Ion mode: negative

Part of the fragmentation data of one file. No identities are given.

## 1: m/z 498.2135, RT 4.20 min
peak_list = [(159.103, 15.6), (160.106, 1.4), (498.213, 100.0)]

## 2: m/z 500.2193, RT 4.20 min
peak_list = [(498.213, 100.0), (500.219, 6.1)]

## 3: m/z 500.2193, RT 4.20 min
peak_list = [(123.009, 7.9), (202.079, 7.9), (209.082, 21.3), (210.085, 19.3), (211.087, 12.7), (431.154, 18.1), (500.220, 100.0)]

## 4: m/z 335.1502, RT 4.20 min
peak_list = [(335.150, 100.0)]

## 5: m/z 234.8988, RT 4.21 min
peak_list = [(78.919, 21.5), (80.917, 66.6), (202.079, 13.2), (234.899, 100.0)]

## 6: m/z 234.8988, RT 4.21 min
peak_list = [(80.917, 8.7), (202.079, 5.5), (234.899, 100.0)]

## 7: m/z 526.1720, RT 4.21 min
peak_list = [(526.172, 100.0)]

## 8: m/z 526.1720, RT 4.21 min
peak_list = [(189.043, 22.2), (223.062, 17.0), (457.099, 11.0), (526.172, 100.0)]

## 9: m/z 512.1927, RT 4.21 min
peak_list = [(61.988, 21.7), (189.043, 19.1), (202.079, 8.0), (223.061, 27.7), (399.132, 8.7), (431.026, 24.5), (443.122, 13.5), (512.192, 100.0)]

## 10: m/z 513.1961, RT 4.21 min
peak_list = [(512.193, 100.0), (513.196, 29.6)]

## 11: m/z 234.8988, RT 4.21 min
peak_list = [(232.901, 76.6), (234.899, 100.0)]

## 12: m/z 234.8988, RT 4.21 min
peak_list = [(80.917, 10.1), (234.899, 100.0)]

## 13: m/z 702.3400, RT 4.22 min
peak_list = [(702.340, 100.0)]

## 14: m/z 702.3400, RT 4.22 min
peak_list = [(304.167, 12.9), (440.183, 21.2), (564.198, 17.5), (633.269, 68.6), (702.341, 100.0)]

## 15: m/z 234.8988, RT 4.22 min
peak_list = [(80.917, 8.6), (202.079, 3.5), (234.899, 100.0)]

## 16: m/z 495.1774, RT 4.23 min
peak_list = [(495.177, 100.0)]

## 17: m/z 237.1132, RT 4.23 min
peak_list = [(237.113, 100.0)]

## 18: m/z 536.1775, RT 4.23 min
peak_list = [(61.988, 100.0), (202.079, 4.0)]

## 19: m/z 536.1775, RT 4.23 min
peak_list = [(61.988, 100.0), (202.079, 9.6)]

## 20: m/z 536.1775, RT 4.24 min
peak_list = [(61.988, 100.0), (202.079, 3.7), (536.178, 9.1)]

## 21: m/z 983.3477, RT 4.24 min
peak_list = [(983.348, 100.0)]

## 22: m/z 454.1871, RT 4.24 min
peak_list = [(454.187, 100.0)]

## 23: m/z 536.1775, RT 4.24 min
peak_list = [(61.988, 100.0), (202.079, 4.8)]

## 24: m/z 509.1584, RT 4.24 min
peak_list = [(509.159, 100.0)]

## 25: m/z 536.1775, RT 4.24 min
peak_list = [(61.989, 100.0), (202.079, 5.6), (536.178, 13.3)]

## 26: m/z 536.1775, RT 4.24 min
peak_list = [(61.988, 100.0), (202.079, 13.0), (536.177, 11.2)]

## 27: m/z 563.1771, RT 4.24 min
peak_list = [(563.177, 100.0)]

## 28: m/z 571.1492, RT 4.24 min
peak_list = [(571.149, 100.0)]

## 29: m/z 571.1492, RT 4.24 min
peak_list = [(96.960, 100.0), (202.079, 4.9), (571.147, 2.6)]

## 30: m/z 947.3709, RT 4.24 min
peak_list = [(947.371, 100.0)]

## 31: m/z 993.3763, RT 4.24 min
peak_list = [(993.376, 100.0)]

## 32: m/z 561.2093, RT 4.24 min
peak_list = [(61.988, 100.0), (202.079, 6.0)]

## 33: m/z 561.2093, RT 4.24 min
peak_list = [(61.988, 100.0), (202.079, 5.5), (561.207, 4.2)]

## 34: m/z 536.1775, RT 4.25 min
peak_list = [(61.988, 100.0), (202.079, 2.6), (536.177, 11.9)]

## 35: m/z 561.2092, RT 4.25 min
peak_list = [(61.988, 100.0), (202.079, 10.4)]

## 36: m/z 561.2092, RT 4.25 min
peak_list = [(61.988, 100.0)]

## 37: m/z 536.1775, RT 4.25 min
peak_list = [(61.988, 100.0), (536.178, 9.0)]

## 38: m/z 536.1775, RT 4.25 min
peak_list = [(61.988, 100.0), (202.079, 9.1), (536.176, 8.9)]

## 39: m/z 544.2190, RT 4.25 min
peak_list = [(540.223, 5.0), (544.219, 100.0)]

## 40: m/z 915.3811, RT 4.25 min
peak_list = [(915.381, 100.0)]

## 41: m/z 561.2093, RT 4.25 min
peak_list = [(561.209, 100.0)]

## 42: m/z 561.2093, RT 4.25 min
peak_list = [(61.989, 100.0), (202.079, 7.9)]

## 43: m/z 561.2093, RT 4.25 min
peak_list = [(61.988, 100.0)]

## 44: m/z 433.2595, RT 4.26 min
peak_list = [(433.260, 100.0)]

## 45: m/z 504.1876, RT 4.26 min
peak_list = [(61.988, 100.0), (202.079, 4.1), (504.187, 4.4)]

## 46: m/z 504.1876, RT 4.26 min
peak_list = [(61.988, 100.0), (202.079, 3.8), (504.188, 4.7)]

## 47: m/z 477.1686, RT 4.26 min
peak_list = [(441.192, 13.8), (477.169, 100.0)]

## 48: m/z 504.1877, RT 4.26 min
peak_list = [(61.988, 100.0), (202.079, 2.3), (504.187, 6.2)]

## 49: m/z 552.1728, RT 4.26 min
peak_list = [(552.173, 100.0)]

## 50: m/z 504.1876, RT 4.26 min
peak_list = [(61.988, 100.0), (504.187, 4.8)]

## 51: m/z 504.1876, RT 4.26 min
peak_list = [(61.988, 100.0), (202.079, 12.2), (504.190, 10.8)]

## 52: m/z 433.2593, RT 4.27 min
peak_list = [(194.058, 36.9), (433.259, 100.0)]

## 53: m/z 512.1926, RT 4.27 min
peak_list = [(123.009, 99.0), (512.193, 100.0)]

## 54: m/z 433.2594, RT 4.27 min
peak_list = [(194.058, 36.7), (433.259, 100.0)]

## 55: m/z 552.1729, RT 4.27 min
peak_list = [(61.988, 100.0), (117.019, 6.2), (202.079, 5.9), (506.211, 12.1), (552.171, 64.1)]

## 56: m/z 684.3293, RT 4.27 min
peak_list = [(684.329, 100.0)]

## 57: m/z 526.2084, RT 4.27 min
peak_list = [(175.027, 9.7), (202.079, 11.2), (203.058, 20.4), (209.081, 18.1), (247.048, 25.1), (457.141, 16.5), (526.208, 100.0)]

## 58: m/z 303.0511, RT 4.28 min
peak_list = [(175.040, 46.8), (303.051, 100.0)]

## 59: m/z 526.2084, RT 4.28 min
peak_list = [(526.208, 100.0)]

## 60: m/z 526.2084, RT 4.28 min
peak_list = [(123.008, 6.6), (175.027, 10.6), (202.079, 7.1), (203.058, 20.9), (209.081, 19.4), (247.048, 26.9), (457.141, 15.9), (526.207, 100.0)]
